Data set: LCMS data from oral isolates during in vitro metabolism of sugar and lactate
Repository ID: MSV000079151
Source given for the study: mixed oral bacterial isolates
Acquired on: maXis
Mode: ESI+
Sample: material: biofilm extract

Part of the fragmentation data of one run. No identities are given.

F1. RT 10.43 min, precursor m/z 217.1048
   peak_mz  Intensity
   97.9868         12
  130.9857          8
  148.0125         11
  150.0972         11
  177.0181         11
  191.0191         10
  208.9883          9
  209.9503          7
  215.2227         11
  217.1034        100

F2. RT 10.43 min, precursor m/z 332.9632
   peak_mz  Intensity
  109.0093         11
  123.0193         12
  128.9822         13
  150.1265          9
  162.1328         12
  165.9820         12
  166.9862        100
  167.9904         18
  168.9898         10
  169.0781         11
  197.9581         10
  201.8745         10
  203.0610          9
  215.9269         16
  231.8592         11
  249.2217         12
  251.1324         11
  258.1572          5
  266.9249          7
  271.2341          9
  273.1483          6
  273.1812         11
  275.8290          8
  281.2463         12
  289.9469         12
  290.9543         10
  291.2327         11
  295.1857         13
  301.1653         14
  311.9636         10
  331.2137         11
  331.2486          9
  331.3174         12
  332.9646         82

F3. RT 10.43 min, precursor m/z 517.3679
   peak_mz  Intensity
  109.0654          9
  135.0946          9
  158.9631          8
  168.9177          9
  213.1606          9
  246.9209         12
  260.9724          8
  261.9604          9
  289.1714          8
  315.0081         11
  323.9006          9
  327.2361         10
  333.9456         10
  335.3032          9
  357.1603         11
  360.2133          8
  386.0980         13
  392.9008          8
  407.2185          8
  409.3257          8
  425.2165         12
  451.1933          8
  455.1291          9
  459.2995         11
  471.9593          9
  475.2726          9
  477.3276         10
  478.1971          9
  479.1245         11
  479.3423          9
  481.2702          9
  482.3623         10
  483.6789          9
  499.1949          8
  501.2870          9
  517.3688        100

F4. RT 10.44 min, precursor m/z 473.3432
   peak_mz  Intensity
  135.0007          5
  147.0842          6
  150.0509          5
  173.0746          9
  183.0639          5
  200.9509          4
  205.0625          4
  223.9696          4
  271.3259          6
  287.2422          4
  294.9020          4
  306.0130          4
  307.0216          4
  326.2185          4
  327.2273          4
  333.2728          4
  344.0179          4
  349.2423          5
  360.8898          5
  366.0080          4
  390.1128          4
  405.1649          6
  423.3308          4
  426.8144          4
  427.3573          4
  428.3123          6
  431.1879          5
  432.0190          4
  434.8323          4
  453.1824          4
  455.3287          5
  457.3226          6
  461.1482          4
  470.7970          5
  471.3534          5
  473.3438        100

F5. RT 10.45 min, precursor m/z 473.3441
   peak_mz  Intensity
  106.8652          6
  135.0040          8
  145.0685          6
  158.0585          6
  161.1333          8
  169.0962          6
  171.1130          7
  172.1220          6
  185.1293          8
  190.8980          7
  190.9861          5
  193.9930          8
  196.9507          7
  209.9503          6
  237.0027          6
  240.0332          5
  275.1617          7
  287.0397          8
  306.0105          6
  321.2411          6
  327.2312          7
  330.2567          7
  341.2402          6
  342.0053          6
  369.2017          7
  375.0949          7
  393.0585          6
  408.9713          5
  419.2213          5
  420.3916          8
  429.7055          5
  431.2911          6
  440.7744          7
  456.1400          6
  471.2729          8
  473.3446        100

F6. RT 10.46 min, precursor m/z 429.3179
   peak_mz  Intensity
  141.0599          6
  152.9979          5
  161.0954          8
  166.0639          6
  172.0959          8
  198.9612          4
  205.9668          5
  212.0838          5
  212.9426          6
  219.1381          6
  261.0784          6
  292.2456          6
  301.8944          8
  311.2915         12
  312.2975          6
  327.2257          7
  332.2308          6
  342.9592          6
  345.2592          5
  355.2708          5
  356.2205          6
  368.9111          9
  379.0019          6
  385.1912          5
  389.0246          5
  389.2003          6
  397.7956          6
  405.1328          5
  407.2143          5
  408.2016          6
  413.2932          5
  420.0571          5
  426.8189          6
  427.1474          7
  427.7906          7
  429.3178        100

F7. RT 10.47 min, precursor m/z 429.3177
   peak_mz  Intensity
  133.1010          5
  161.0979          5
  162.9777          5
  167.1788          6
  184.0829          6
  196.9618          6
  215.0446          5
  224.9654          4
  252.0604          6
  311.2946         15
  312.2989         11
  313.3218          6
  336.9669          6
  339.8372          4
  345.1852          4
  347.2404          5
  353.1508          5
  359.8242          6
  365.2277          5
  371.2580          6
  382.2555          4
  384.9099          7
  386.0313          6
  387.1740          8
  387.7694          6
  390.7261          6
  392.2697          5
  400.9136          5
  409.2128          6
  410.3045          5
  410.6513          5
  423.2241          5
  426.3127          7
  427.0403          5
  427.1529          5
  429.3190        100

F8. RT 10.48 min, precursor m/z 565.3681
   peak_mz  Intensity
  141.0551         11
  177.0286          9
  189.0437          7
  236.9689          8
  241.1414         11
  246.1021          8
  247.0522          8
  258.2786         14
  263.2050         10
  266.2781          7
  372.2595         10
  374.9368          7
  393.2202          7
  395.2355          7
  395.8173          7
  425.2245          7
  429.3259          8
  430.9111          8
  431.9112          9
  436.8305         10
  443.0837          7
  451.3580          7
  477.5182          8
  493.0243          8
  498.9369          9
  503.2627          7
  503.3297          7
  507.2844          7
  507.3158          8
  520.2170          7
  521.2797          8
  523.3064         13
  527.3086          8
  537.2769          9
  546.4625          6
  565.3689        100

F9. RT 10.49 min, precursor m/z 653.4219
   peak_mz  Intensity
  105.0338         10
  245.1508         11
  261.1813          8
  264.2716          9
  308.1228          8
  323.1880          9
  327.2224         18
  328.2389         11
  329.2412          8
  331.1868          9
  338.2285          8
  342.2371          9
  349.1752          9
  355.2483          8
  365.1326         12
  367.1395         11
  378.9320          8
  387.2875          8
  401.3401          9
  454.9477          9
  499.1636         10
  532.0721         10
  554.2792          8
  557.1437          8
  570.8472         10
  585.1965          9
  610.7991         11
  614.1877         10
  616.1769         19
  621.1420          8
  637.5175         12
  650.3246          8
  650.3905         10
  650.4464          8
  651.4271         10
  653.4210        100

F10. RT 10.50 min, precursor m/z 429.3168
   peak_mz  Intensity
  109.0633         13
  117.0719         10
  163.9471         15
  209.9819         10
  226.9518         14
  232.0166         14
  279.1241         14
  281.9575         13
  305.1848         14
  311.2936         81
  312.2946         10
  315.2269         15
  349.2012         13
  353.2432         12
  359.0620         14
  359.1148         14
  361.1618         10
  365.1554         10
  372.2018         10
  374.1280         10
  384.0904         15
  385.2067         15
  389.2090         12
  404.3199         12
  406.2149         15
  407.2163         11
  407.7727         10
  409.2298         12
  412.8036         14
  416.1991         12
  417.3042         15
  426.7524         12
  426.8118         22
  427.2130         12
  427.2994         11
  429.3170        100

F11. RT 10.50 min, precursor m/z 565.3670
   peak_mz  Intensity
  111.0404          8
  170.0966          7
  188.0653          7
  208.1250         10
  241.8775          9
  245.1228          5
  262.1052          5
  287.1656          6
  290.8862          5
  295.2403          5
  310.3065          8
  338.2138          6
  348.8257          6
  351.0482          5
  362.1686          5
  397.2439          7
  407.8772          6
  425.2178          6
  432.8050          6
  436.3439         11
  439.8513          7
  445.2690          6
  450.2804          8
  465.2298          5
  469.9766          5
  475.5370          5
  482.2790          5
  489.0464          6
  500.8769          6
  508.7781          8
  509.9504          5
  527.7427          5
  545.1151          5
  551.1350          5
  563.7322          7
  565.3684        100

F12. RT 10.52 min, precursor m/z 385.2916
   peak_mz  Intensity
   95.0850          9
  128.0661         10
  139.0062          8
  166.1665         10
  210.0916          7
  211.1458          7
  221.1548          7
  225.0997         10
  233.1883         12
  259.8161          7
  264.2651          9
  306.3367         12
  315.8067          9
  320.3001          7
  325.2149          7
  325.9847         12
  327.2280         19
  328.0686          7
  328.2373         15
  329.2375          9
  330.2495          9
  342.9923          9
  343.2399          8
  345.1962          9
  345.2443          8
  347.0587         10
  347.9268          9
  352.0222          8
  352.3322          7
  364.0876          9
  364.2357          8
  365.1668          7
  382.3411          8
  383.1471         10
  383.1926          8
  385.2921        100

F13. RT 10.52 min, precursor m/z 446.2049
   peak_mz  Intensity
  135.0413         13
  140.1442         16
  160.9363         12
  163.1073         13
  235.1251         21
  241.0981         15
  251.1212         14
  252.0067         13
  286.1354         13
  315.1332         14
  328.1465         19
  329.1499         13
  330.1563         21
  331.2484         13
  342.1547         20
  343.1360         22
  344.1350         13
  344.1711         21
  345.1505         15
  357.1412         17
  358.1557         14
  359.1960         14
  371.1608         29
  372.1699         16
  397.3987         17
  414.1867         27
  416.1690         21
  416.2234         13
  419.2253         24
  425.2039         15
  425.3031         13
  426.3137         23
  426.8211         20
  428.2025         13
  443.3253         15
  446.2065        100

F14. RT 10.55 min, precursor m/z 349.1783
   peak_mz  Intensity
  141.1426         10
  155.0331         15
  157.1041          8
  173.0947         10
  179.9925         23
  193.9930         13
  237.9565         10
  263.1793         10
  274.8778         11
  283.8690          8
  286.9724         12
  291.1681          8
  301.1549         11
  303.2584          8
  304.2261          9
  309.1926          9
  309.2768         10
  311.9143         11
  319.2148         12
  322.9771          9
  332.1438         11
  335.2836         12
  346.2917          8
  347.2505         21
  349.1780        100

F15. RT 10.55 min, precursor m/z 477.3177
   peak_mz  Intensity
  133.0987          8
  150.1264          8
  158.0335          9
  169.1247          9
  173.0799         16
  191.9940         10
  199.0932          8
  221.0750          8
  226.9489          7
  227.9634         12
  233.1276         14
  236.9690          6
  240.0363          8
  255.2046          7
  307.1769          7
  312.0057          9
  313.1669          6
  327.2329          6
  333.0802          6
  337.1665         14
  368.1929          8
  377.2411          7
  381.2291          6
  412.1571          9
  413.2042          6
  415.1767          8
  420.9223         10
  435.2971          6
  444.8367          6
  446.1935          9
  447.6661          8
  451.2355          7
  457.4970          8
  460.2041          9
  475.3175         10
  477.3138        100

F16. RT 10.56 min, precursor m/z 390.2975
   peak_mz  Intensity
  105.0318         14
  124.9880         11
  136.9305         12
  149.0263         19
  156.0955         12
  168.0446         11
  184.0721         12
  207.1252         14
  211.0678         12
  230.0988         10
  238.0148         12
  259.1366         12
  261.1878         14
  268.0804         12
  271.2373         12
  309.0948         14
  320.9773         11
  322.0943         11
  322.1621          9
  323.9686         11
  325.2092         10
  328.2305         13
  330.1880         10
  339.7932         14
  346.9105          9
  347.9157         11
  348.8518          9
  353.1546         11
  359.0320         14
  360.7914         18
  376.6692         12
  387.7460         16
  388.1537         10
  388.2753         10
  390.2934        100

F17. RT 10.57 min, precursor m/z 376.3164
   peak_mz  Intensity
  116.0536         11
  135.0067          7
  137.0982         11
  182.0822         11
  189.9561          6
  209.0775          9
  217.8820         10
  226.9489          7
  235.0246          9
  244.9267          9
  253.1423          8
  257.8823          7
  294.9533          6
  295.1345         11
  299.2585          8
  309.0005         10
  309.2114          8
  309.2769          6
  310.2121         11
  312.9029          8
  315.2232          8
  316.2421          8
  321.1842          8
  325.6904          8
  331.2051         10
  331.9009         10
  337.1717          9
  337.1973          8
  337.2521          9
  339.1942          9
  348.9709          7
  351.8992          7
  352.9304         13
  355.2222          8
  363.0556          9
  376.3161        100

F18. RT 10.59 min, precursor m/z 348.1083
   peak_mz  Intensity
  116.0535         13
  130.8901         11
  138.1255         10
  139.1384         20
  142.0735         14
  155.0902          9
  161.0981          8
  172.1175         13
  173.1217         19
  174.1070          7
  195.0701         10
  220.9242         12
  227.0689          9
  228.0843         23
  234.1163         13
  239.0908         11
  241.0149         14
  264.9582          7
  283.2056          8
  289.2053         10
  290.2826          9
  294.1678          9
  297.1587         13
  302.0883         14
  302.8913          7
  307.0305          9
  307.2014         18
  309.2044         40
  310.2016         23
  326.0066         10
  329.2523         11
  335.1721         14
  344.4094          6
  346.0992         19
  346.2252          8
  348.1086        100

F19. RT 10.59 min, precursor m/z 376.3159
   peak_mz  Intensity
   93.0660         13
  131.0381          6
  135.0113         11
  145.1069         13
  177.0632          7
  193.1237          6
  195.1118         12
  228.0296         10
  260.0570         11
  263.2214          9
  263.9452         10
  267.2144         11
  289.1681          7
  308.8885          8
  309.2139          9
  315.9202          9
  319.1651         10
  329.2414          6
  331.2016         12
  334.9135         13
  337.1937          7
  338.1775         11
  343.1658         10
  348.9896          9
  355.1060          8
  355.2223         10
  356.3409          7
  357.0664          9
  359.1453         11
  361.2416          9
  371.9488         11
  372.9244          9
  373.2165         12
  374.2630         14
  374.7522          6
  376.3172        100

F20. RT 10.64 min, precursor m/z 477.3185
   peak_mz  Intensity
  158.9554         13
  171.0687          9
  173.0789         21
  179.0893         12
  184.0801         15
  185.1022         11
  188.0244         12
  199.0902         10
  226.9397          9
  245.1881         14
  247.0677         10
  252.1520         14
  260.9818          9
  266.1643          9
  267.2043         10
  310.1312         10
  314.9054          9
  330.2457          9
  330.2747         10
  337.0654         11
  337.1643         12
  346.9695         14
  359.2467         10
  361.1088         12
  377.1828         10
  381.0812         17
  391.2926          9
  399.2376         11
  419.3393         10
  426.3208          9
  429.3051         12
  435.3300         12
  444.8322         10
  475.2028          9
  475.3180         23
  477.3133        100

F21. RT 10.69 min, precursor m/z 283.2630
   peak_mz  Intensity
  109.1028          7
  121.1049         16
  126.1276         14
  127.9783         11
  142.0757          9
  157.1020         10
  159.1437         11
  171.1391         12
  179.0815         13
  183.1148          9
  185.0942          7
  199.0005         10
  200.0181         10
  214.1408         10
  223.1453          8
  228.2880          9
  240.2399         10
  255.2034         10
  265.1492          8
  276.9241          6
  283.2666        100

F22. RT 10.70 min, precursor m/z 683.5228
   peak_mz  Intensity
  166.0306          8
  218.1052          5
  278.1901          5
  283.2773          6
  300.2852          5
  308.2227          9
  309.2226          7
  312.2208          6
  322.2693         13
  323.2738          6
  325.2321          6
  326.2346         19
  327.2437          7
  338.2367        100
  339.1735          5
  339.2421         28
  344.2405          8
  356.2451         56
  356.2882         10
  357.2532         15
  360.2337          5
  374.2583         15
  383.2507          6
  384.1958          6
  384.2416         55
  385.2414         14
  386.2472         10
  401.2286          5
  402.2532          8
  417.2189          7
  637.5215         29
  638.5314          9
  639.5400          6
  655.5270          5
  656.1692          6
  683.5222         84

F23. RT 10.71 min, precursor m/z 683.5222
   peak_mz  Intensity
  295.1926          6
  308.2245         10
  322.2715         10
  324.2178          8
  326.2355         23
  327.2396          5
  332.2200          7
  338.2369        100
  339.2415         24
  344.2418          8
  350.2733          6
  356.2464         55
  356.9008          5
  357.2477         23
  358.2451          6
  366.2422          5
  370.2771          6
  380.2325          5
  382.2246          6
  383.2539          7
  384.2421         60
  385.2432         17
  385.9064          5
  386.2433         22
  402.2099          6
  402.2487         10
  403.2603         12
  404.2508          6
  421.2737          5
  469.3946          5
  487.8679          5
  619.5065          5
  637.5212         27
  638.5301         23
  654.1572          5
  683.5221         82

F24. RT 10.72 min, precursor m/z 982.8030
   peak_mz  Intensity
  338.2349         39
  339.2409         16
  340.2446          4
  356.2477         33
  357.2491          7
  382.2279          3
  384.2413        100
  385.2436         21
  386.2479          6
  402.2473         19
  403.2612          5
  619.5026          7
  620.5088          6
  637.5214         18
  638.5214         12
  683.5240         88
  684.5244         46
  685.5300         13
  686.5231          4
  703.5057          3

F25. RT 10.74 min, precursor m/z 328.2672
   peak_mz  Intensity
  103.0727         57
  111.1243         59
  141.1425         46
  161.1257         53
  177.9831         50
  181.1620         40
  186.2285         59
  235.1129         42
  237.2157         50
  239.2321         49
  240.0639         31
  255.1536         71
  264.2748         39
  282.3184         33
  285.2776        100
  286.1973         62
  286.2882         41
  294.2084         33
  297.2578         65
  300.2850         36
  311.2958         38
  320.2751         48
  325.1157         25
  325.2736         27
  326.2141         50
  326.2950         48
  326.3811         47

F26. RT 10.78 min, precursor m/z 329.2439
   peak_mz  Intensity
   91.0590          9
  135.1200          6
  143.0857          7
  158.9229          4
  165.1675          8
  171.1209          8
  175.1088          6
  180.9533          4
  187.9263          6
  201.1625          8
  238.9399          8
  241.8961          6
  251.0599          9
  251.1198          4
  257.1892          6
  262.0827          4
  263.9095          6
  276.1100          7
  286.2783          7
  286.3119          7
  288.1535          5
  307.7282          6
  309.7495          6
  310.3312          6
  311.2925          6
  312.2378          5
  322.2586          6
  327.1387          4
  327.1753          5
  327.2294        100
  329.2445         54

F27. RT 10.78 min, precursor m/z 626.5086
   peak_mz  Intensity
  105.9844          5
  134.9997          5
  139.0368          5
  144.0013          4
  215.0972          5
  235.8826          6
  298.9383          6
  310.9661          5
  322.2711         94
  323.1951          5
  323.2746         48
  324.2075          6
  324.2770         12
  325.2122         34
  325.2767          4
  326.2224          8
  327.2275        100
  328.2315         20
  329.1077          6
  329.2462         50
  330.1457          5
  330.2478         11
  331.2586          4
  393.9622          5
  406.8972          4
  414.9740          4
  417.3125          5
  417.9795          5
  428.8478          5
  503.4191          5
  540.0073          5
  541.0072         12
  615.9846          5
  623.0320         46
  623.4964          5
  624.0355          7

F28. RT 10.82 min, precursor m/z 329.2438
   peak_mz  Intensity
  144.9365          5
  147.1154          3
  151.1498          5
  159.0834          4
  171.0973          5
  174.1382          2
  175.0060          2
  184.0773          5
  184.8504          4
  187.1466          3
  215.1845          3
  219.2086          4
  226.1219          3
  249.9257          2
  261.1297          3
  284.1471          2
  285.0267          4
  286.2814          2
  286.3096          6
  287.3228          3
  289.2455          3
  303.8962          3
  308.9126          3
  310.2608          3
  310.3064          3
  311.0360          3
  312.1637          4
  327.2286         31
  327.3407          3
  327.3731          3
  329.2451        100

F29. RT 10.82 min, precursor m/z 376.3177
   peak_mz  Intensity
  121.0654          5
  138.9499          4
  163.0767          4
  165.0318          5
  191.1757          3
  205.1164          3
  224.1004          5
  230.9114          3
  244.8454          5
  254.0009          3
  259.8577          5
  264.2682          4
  267.1230          3
  285.1175          4
  287.1609          4
  289.2726          3
  306.3366          3
  308.0562          5
  308.9476          3
  310.3204          4
  310.8535          4
  313.1842          3
  314.9406          5
  315.2233          4
  327.2254          4
  331.2156          3
  335.1425          2
  337.1823          3
  337.2079          3
  338.1478          4
  339.1989          4
  343.2022          4
  357.1674          5
  370.0508          4
  370.2423          3
  376.3170        100

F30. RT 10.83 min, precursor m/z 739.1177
   peak_mz  Intensity
  116.0537         23
  172.1153        100
  172.1480          4
  173.1194         11
  174.1140          4
  184.0773          6
  189.0737          4
  226.9551          4
  234.0368          4
  302.9532          5
  340.9201          5
  360.8705          4
  361.0698          4
  375.0021          4
  377.3374          4
  397.2160          5
  400.1407          5
  400.4911          5
  401.0241         33
  402.0237         12
  403.0212         35
  404.0224         10
  419.0287         12
  421.0251         10
  431.1585          5
  439.3193          5
  441.3002          9
  521.3249          5
  577.5520          4
  595.8600          4
  685.3040          5
  691.7952          5
  706.3285          7
  736.2588          4
  737.4419          5
  739.1165         57

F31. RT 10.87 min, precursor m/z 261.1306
   peak_mz  Intensity
  105.0664          6
  109.0675          8
  133.0436         10
  137.0539          9
  137.1316         18
  143.9989         10
  149.1307         11
  151.0349          8
  166.9370          7
  175.0982          8
  179.9640          8
  180.9238          8
  194.9421          9
  200.8605          8
  201.1765          4
  222.1801          5
  229.1879          6
  241.1909         10
  244.7241          9
  259.0885         10
  259.2455          6
  259.2935         11
  261.1299        100

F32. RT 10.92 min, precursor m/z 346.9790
   peak_mz  Intensity
  109.0113         10
  122.0221          9
  132.9839          7
  136.0229         12
  137.0246         16
  179.9927        100
  180.9933          8
  181.9827          4
  182.9935          8
  184.0990          8
  188.1363          6
  189.9368          8
  197.9994          8
  205.1877          6
  206.1010          6
  209.9675          6
  211.1197          6
  214.0970          7
  219.1321          6
  243.1171          4
  263.1307         11
  269.2285          9
  303.1370         11
  305.2022          6
  307.2018          9
  312.9907          7
  313.6600         11
  327.2796          8
  331.2664          9
  345.0991          7
  345.1666          9
  345.2343         21
  346.9783         38

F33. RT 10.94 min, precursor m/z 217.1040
   peak_mz  Intensity
  131.0015          7
  131.0813          6
  134.0970         10
  135.1084          7
  152.1547          9
  173.0894         10
  175.9948          6
  187.0705          7
  192.1153         10
  203.9353          5
  217.1026        100

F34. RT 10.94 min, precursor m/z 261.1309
   peak_mz  Intensity
  134.9996         10
  144.0729         16
  146.0817          7
  146.1058         14
  158.9303         11
  192.1456          6
  194.9031         10
  219.9460          6
  220.9359          9
  221.1726         12
  222.1771          8
  230.1017          9
  259.0916          9
  259.1525         10
  259.2775         10
  261.1317        100

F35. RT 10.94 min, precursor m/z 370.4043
   peak_mz  Intensity
  133.1056          8
  150.1239          8
  172.0854          9
  199.1099          8
  202.2081         11
  230.2433         13
  244.0769          8
  247.0396         11
  247.8787         10
  252.9427         10
  259.2935         11
  276.8379         12
  278.9844          9
  285.1747         10
  290.9371          8
  295.0693         10
  304.2191         10
  310.2995          9
  313.2055         11
  313.9561          8
  327.2279         34
  329.2112         11
  329.2386         19
  330.2590          8
  344.1395         10
  347.2032          8
  349.0003          8
  352.4079          9
  353.0273          8
  356.9645         11
  368.3416          9
  370.4033        100

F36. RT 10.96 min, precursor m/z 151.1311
   peak_mz  Intensity
  120.0812         10
  134.0975         35
  135.1049        100
  136.1082         13
  151.1314         18

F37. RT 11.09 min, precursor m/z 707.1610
   peak_mz  Intensity
   95.0888          9
  107.9686         12
  135.1153         11
  156.1407         29
  185.1320          9
  226.9397          9
  261.0719          9
  268.2562          9
  285.9751         11
  298.0235          9
  307.1697         10
  314.9973         11
  318.0636          8
  336.2694         10
  341.1812         11
  345.0985         14
  385.2756          9
  386.0586         16
  387.0603         10
  403.0587         18
  404.0692         10
  405.0637         13
  406.0561          9
  415.0490          8
  422.8515          8
  437.3547         10
  520.0490          9
  528.8039          9
  563.5399         13
  569.8870         11
  580.3056         12
  582.0088          9
  592.1448          8
  653.6224          8
  674.3553          8
  707.1585        100

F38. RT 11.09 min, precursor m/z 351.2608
   peak_mz  Intensity
  101.9503         10
  129.0748          8
  154.1323          5
  156.1327          7
  157.1240         10
  171.1208          6
  189.1230         10
  195.1755          7
  199.1464          7
  217.1128          8
  234.9298          5
  240.1966          6
  285.1713          9
  295.2061          5
  296.9011         10
  299.8506          7
  309.2213         24
  313.2055          9
  327.2256          8
  335.2848          5
  337.1385          9
  338.7556          8
  349.1795         13
  351.2613        100

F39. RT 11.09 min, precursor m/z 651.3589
   peak_mz  Intensity
  156.1382         20
  172.1193          6
  271.3224          5
  303.1612          7
  305.2091          5
  318.0174          7
  325.2085          5
  327.2294         19
  328.1262          6
  328.2354          5
  329.2079          7
  329.2433         42
  330.2060          4
  330.2417          5
  330.2747          9
  330.6799          5
  342.9664          7
  345.1060        100
  346.1078         42
  347.1028         16
  348.1089          7
  369.1709          5
  460.0331          5
  463.2786          5
  492.9712          5
  512.7676          5
  521.2932          6
  560.8469          5
  566.6988          5
  573.3843          6
  582.1913          6
  591.1476          8
  592.2174          8
  609.0134          6
  631.2515          4
  649.4263          5

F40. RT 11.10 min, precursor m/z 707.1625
   peak_mz  Intensity
  100.0741         13
  135.0065          9
  156.1392        100
  157.0990         11
  198.9722         12
  233.9455         12
  247.9255          9
  248.1732         11
  249.9225         12
  262.2017         12
  298.9552         12
  309.9944          9
  329.1832         11
  336.9082         10
  345.1085         23
  385.0452         12
  386.0623         10
  387.0526         11
  387.2047         11
  396.2012         10
  403.0554         34
  404.0555         15
  409.2689          9
  482.3268         14
  529.8064         10
  534.8389          9
  543.2345         10
  563.5263         16
  564.4268         10
  588.7401         11
  607.5714          9
  608.1013         10
  644.0309         10
  667.4012         12
  688.8929         10
  707.1633         91
